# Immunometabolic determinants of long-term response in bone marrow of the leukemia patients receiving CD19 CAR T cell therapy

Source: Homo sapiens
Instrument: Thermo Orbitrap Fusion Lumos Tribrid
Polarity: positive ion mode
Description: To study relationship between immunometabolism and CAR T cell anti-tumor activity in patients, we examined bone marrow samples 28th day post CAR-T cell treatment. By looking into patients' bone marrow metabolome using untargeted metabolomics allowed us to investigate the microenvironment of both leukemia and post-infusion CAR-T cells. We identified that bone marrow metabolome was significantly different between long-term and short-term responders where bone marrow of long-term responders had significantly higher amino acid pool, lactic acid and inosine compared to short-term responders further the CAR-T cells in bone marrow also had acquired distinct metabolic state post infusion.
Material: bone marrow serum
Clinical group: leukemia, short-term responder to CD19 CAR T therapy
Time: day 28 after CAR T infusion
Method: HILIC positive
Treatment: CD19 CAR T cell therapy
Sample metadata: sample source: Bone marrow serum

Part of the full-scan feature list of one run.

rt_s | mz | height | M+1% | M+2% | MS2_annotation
3 | 269.0994 | 9.9e6 | 18 | 4 |
3 | 226.1803 | 2.1e6 | 15 | - | C13H24NO2+
22 | 122.0964 | 5.4e6 | - | - | C8H12N+
30 | 210.9931 | 3.4e6 | - | - |
30 | 278.1387 | 2.9e6 | - | - | C15H20NO4+
31 | 264.1595 | 6.4e7 | - | - | C15H22NO3+
40 | 252.0197 | 6.6e6 | 11 | - |
41 | 83.0603 | 2.1e6 | - | - |
44 | 449.0819 | 2.5e6 | 22 | 31 |
46 | 265.1627 | 1.1e7 | - | - |
47 | 122.0964 | 5.6e6 | - | - | C8H12N+
48 | 532.2513 | 2.1e6 | - | - |
49 | 463.0611 | 2.7e7 | 25 | 34 |
49 | 480.0874 | 5.0e6 | 22 | 32 |
50 | 125.1073 | 3.1e6 | - | - | C7H13N2+
50 | 380.1162 | 2.1e6 | 19 | - |
50 | 475.2969 | 9.4e6 | 31 | 5 |
50 | 354.1006 | 5.5e6 | 16 | - | C16H20NO6S+
50 | 492.3235 | 4.3e6 | 29 | - |
51 | 223.0748 | 7.6e6 | 7 | - |
51 | 206.0481 | 6.0e6 | - | - |
51 | 428.1155 | 2.5e6 | - | - |
53 | 663.4535 | 4.1e6 | 44 | 15 |
53 | 702.2130 | 3.3e6 | 61 | 45 |
54 | 371.1012 | 2.4e7 | 30 | 17 |
54 | 355.0700 | 1.5e7 | 28 | 17 |
54 | 223.0638 | 8.1e6 | - | - |
54 | 628.1946 | 5.9e6 | 63 | 38 |
54 | 554.1756 | 5.5e6 | 51 | 35 |
54 | 248.0590 | 5.3e6 | - | - |
54 | 445.1201 | 3.5e6 | 42 | 24 |
54 | 489.3126 | 2.9e6 | 30 | - | C29H46O4P+
54 | 299.0619 | 2.3e6 | 22 | 15 |
54 | 399.2505 | 2.3e6 | - | - |
54 | 430.3796 | 1.1e7 | 30 | 5 |
54 | 429.3726 | 9.4e6 | - | - |
54 | 122.0964 | 5.6e6 | 11 | - | C8H12N+
54 | 297.0826 | 2.2e6 | 18 | - |
55 | 446.3993 | 6.8e6 | 33 | 6 | C29H52NO2+
55 | 324.3261 | 3.9e6 | - | - |
55 | 428.3887 | 2.2e6 | 31 | - |
56 | 438.1289 | 4.9e6 | 24 | 32 |
56 | 369.3515 | 2.0e7 | - | - | C27H45+
56 | 430.2435 | 3.6e6 | 24 | - |
56 | 382.9800 | 2.2e6 | - | - |
57 | 338.3418 | 1.6e7 | 21 | - |
57 | 568.4271 | 5.9e6 | 46 | - |
57 | 286.2292 | 5.8e6 | 22 | - |
57 | 255.2108 | 3.2e6 | - | - |
57 | 376.2594 | 9.3e7 | 22 | 3 | C21H34N3O3+
57 | 393.2861 | 4.4e7 | 22 | - |
57 | 401.3414 | 5.0e6 | 32 | - |
57 | 408.1183 | 4.3e6 | - | - |
57 | 440.3580 | 4.3e6 | - | - |
57 | 600.4682 | 3.3e6 | - | - |
57 | 498.3998 | 2.6e6 | - | - |
58 | 312.1597 | 3.8e7 | 20 | - | C19H22NO3+
58 | 484.3844 | 1.8e7 | 25 | - |
58 | 542.4262 | 7.7e6 | 30 | - |
58 | 284.1283 | 6.5e6 | - | - |
58 | 271.2057 | 5.7e6 | - | - |
58 | 644.4944 | 5.3e6 | 32 | - |
58 | 253.1952 | 4.8e6 | - | - |
58 | 396.2955 | 2.6e6 | - | - |
58 | 454.3376 | 2.4e6 | - | - |
58 | 702.5361 | 2.1e6 | - | - |
58 | 341.3050 | 3.9e7 | 22 | - |
58 | 359.3157 | 3.8e7 | 23 | 3 | MG 18:0, C21H42O4 [M+H]+
58 | 376.3422 | 2.2e7 | 22 | - |
58 | 528.4108 | 2.1e7 | 25 | 5 | C26H58NO9+
58 | 426.3429 | 1.7e7 | 25 | - |
58 | 586.4528 | 1.2e7 | 31 | - |
58 | 688.5205 | 6.1e6 | 38 | - |
58 | 368.3007 | 5.3e6 | - | - |
58 | 267.2684 | 4.2e6 | - | - |
58 | 746.5622 | 2.4e6 | 42 | - |
59 | 313.2740 | 3.6e7 | 21 | - |
59 | 331.2845 | 3.5e7 | - | - |
59 | 470.3688 | 3.1e7 | 25 | - | C23H52NO8+
59 | 572.4370 | 2.3e7 | 31 | 6 |
59 | 412.3271 | 2.2e7 | 20 | - | C20H46NO7+
59 | 630.4791 | 1.4e7 | 34 | - |
59 | 357.3002 | 1.1e7 | 23 | - | C21H41O4+
59 | 339.2894 | 8.8e6 | 20 | - |
59 | 265.2527 | 8.7e6 | - | - |
59 | 374.3266 | 7.7e6 | - | - |
59 | 732.5468 | 7.2e6 | 45 | - |
59 | 790.5886 | 4.0e6 | - | - |
59 | 484.3665 | 2.8e6 | - | - |
59 | 455.3445 | 2.2e6 | 63 | - |
59 | 498.3642 | 2.1e6 | - | - |
59 | 286.1440 | 4.1e8 | 18 | 2 | Piperine, C17H19NO3 [M+H]+
59 | 355.2844 | 6.0e7 | 21 | - |
59 | 514.3950 | 3.0e7 | 30 | - |
59 | 390.3216 | 1.5e7 | - | - |
59 | 674.5049 | 1.4e7 | 31 | - |
59 | 373.2949 | 1.3e7 | - | - | C21H41O5+
59 | 776.5728 | 8.0e6 | - | - |
59 | 201.0547 | 6.9e6 | - | - |
59 | 354.2851 | 6.7e6 | - | - |
59 | 506.3795 | 6.2e6 | 62 | - |
59 | 535.4005 | 3.8e6 | 52 | - |
59 | 134.0600 | 3.8e6 | - | - |
59 | 326.3056 | 3.7e6 | - | - |
60 | 456.3533 | 2.2e7 | 25 | - | C22H50NO8+
60 | 558.4209 | 2.0e7 | 32 | 6 |
60 | 616.4633 | 1.7e7 | 36 | - | C30H66NO11+
60 | 477.3584 | 1.4e7 | 42 | - |
60 | 528.3925 | 1.4e7 | 76 | - |
60 | 718.5311 | 1.1e7 | 35 | - |
60 | 557.4133 | 7.6e6 | 81 | - |
60 | 608.4478 | 3.6e6 | - | - |
60 | 353.2682 | 2.5e6 | - | - |
60 | 407.3886 | 2.4e6 | - | - |
61 | 299.1393 | 8.5e7 | 17 | - | C17H19N2O3+
61 | 415.2117 | 8.3e7 | 27 | - |
61 | 521.3847 | 4.3e7 | 61 | - |
61 | 585.2702 | 4.1e7 | 35 | - |
61 | 470.3505 | 3.8e7 | 51 | - |
61 | 499.3716 | 2.9e7 | 46 | - |
61 | 550.4058 | 2.8e7 | 59 | - |
61 | 500.3786 | 2.4e7 | 21 | - |
61 | 283.1079 | 2.3e7 | 12 | - |
61 | 602.4467 | 1.8e7 | 27 | - |
61 | 601.4398 | 1.6e7 | - | - |
61 | 584.2630 | 1.5e7 | - | - |
61 | 660.4893 | 1.5e7 | 31 | - |
61 | 398.3113 | 1.4e7 | 21 | - |
61 | 762.5567 | 1.0e7 | 37 | - |
61 | 448.3376 | 9.7e6 | - | - |
61 | 579.4268 | 9.6e6 | - | - |
61 | 581.2393 | 7.6e6 | 39 | - |
61 | 199.1692 | 7.6e6 | - | - |
61 | 181.1588 | 6.9e6 | - | - |
61 | 340.2692 | 5.9e6 | - | - |
61 | 461.8377 | 4.8e6 | 47 | - |
61 | 561.4872 | 4.6e6 | 32 | - |
61 | 163.1481 | 4.5e6 | - | - |
61 | 630.9620 | 3.8e6 | - | - |
61 | 302.1389 | 3.5e6 | - | - |
61 | 542.3909 | 2.6e6 | - | - |
61 | 315.1341 | 2.4e6 | - | - |
61 | 440.3225 | 2.3e6 | - | - |
61 | 323.2429 | 2.3e6 | - | - |
61 | 492.3638 | 4.3e7 | 54 | - |
61 | 543.3978 | 3.9e7 | 64 | - |
61 | 432.2381 | 2.9e7 | 24 | - |
61 | 572.4185 | 2.4e7 | 68 | - |
61 | 441.3297 | 1.4e7 | 45 | - |
61 | 442.3371 | 1.2e7 | 21 | - |
61 | 623.4528 | 1.2e7 | 71 | - |
61 | 119.0855 | 1.1e7 | - | - |
61 | 704.5147 | 9.0e6 | - | - |
61 | 559.4720 | 5.5e6 | - | - |
61 | 122.0964 | 5.1e6 | - | - |
61 | 91.0542 | 4.8e6 | - | - |
61 | 484.3495 | 3.9e6 | - | - |
61 | 118.0651 | 3.7e6 | - | - |
61 | 405.3730 | 3.7e6 | - | - |
61 | 135.0804 | 3.3e6 | - | - |
61 | 652.9755 | 3.3e6 | - | - |
61 | 455.3294 | 2.3e6 | - | - |
61 | 523.4355 | 2.2e6 | - | - |
62 | 240.1807 | 6.0e7 | - | - |
62 | 514.3766 | 5.4e7 | 59 | - |
62 | 565.4107 | 4.4e7 | 64 | - |
62 | 281.2476 | 4.2e7 | 21 | - | C18H33O2+
62 | 463.3429 | 3.4e7 | 46 | - |
62 | 299.2583 | 3.1e7 | 20 | - |
62 | 594.4319 | 2.4e7 | 84 | - |
62 | 263.2370 | 1.8e7 | 18 | - |
62 | 616.9467 | 1.7e7 | - | - |
62 | 434.3219 | 1.3e7 | - | - |
62 | 645.4659 | 1.2e7 | - | - |
62 | 646.4723 | 1.2e7 | - | - |
62 | 253.2527 | 1.1e7 | - | - |
62 | 384.2956 | 1.0e7 | - | - |
62 | 667.4789 | 9.7e6 | - | - |
62 | 245.2265 | 6.9e6 | - | - |
62 | 317.2686 | 6.6e6 | - | - |
62 | 575.4671 | 5.5e6 | 35 | - |
62 | 697.0008 | 5.2e6 | - | - |
62 | 228.1960 | 4.5e6 | - | - |
62 | 277.2162 | 4.3e6 | - | - |
62 | 528.3750 | 3.7e6 | - | - |
62 | 545.4083 | 3.7e6 | - | - |
62 | 449.3626 | 3.5e6 | - | - |
62 | 295.2273 | 2.8e6 | - | - |
62 | 506.3629 | 2.5e6 | - | - |
62 | 557.4563 | 2.4e6 | - | - |
62 | 507.3690 | 4.8e7 | 55 | - |
62 | 536.3901 | 4.8e7 | 55 | - |
62 | 485.3559 | 4.5e7 | 47 | - |
62 | 558.4031 | 4.4e7 | 67 | - |
62 | 587.4240 | 3.4e7 | 39 | - |
62 | 456.3352 | 3.2e7 | - | - |
62 | 279.2319 | 2.8e7 | 17 | - |
62 | 702.3399 | 2.4e7 | - | - |
62 | 577.4826 | 1.1e7 | 36 | - |
62 | 469.3887 | 9.6e6 | - | - |
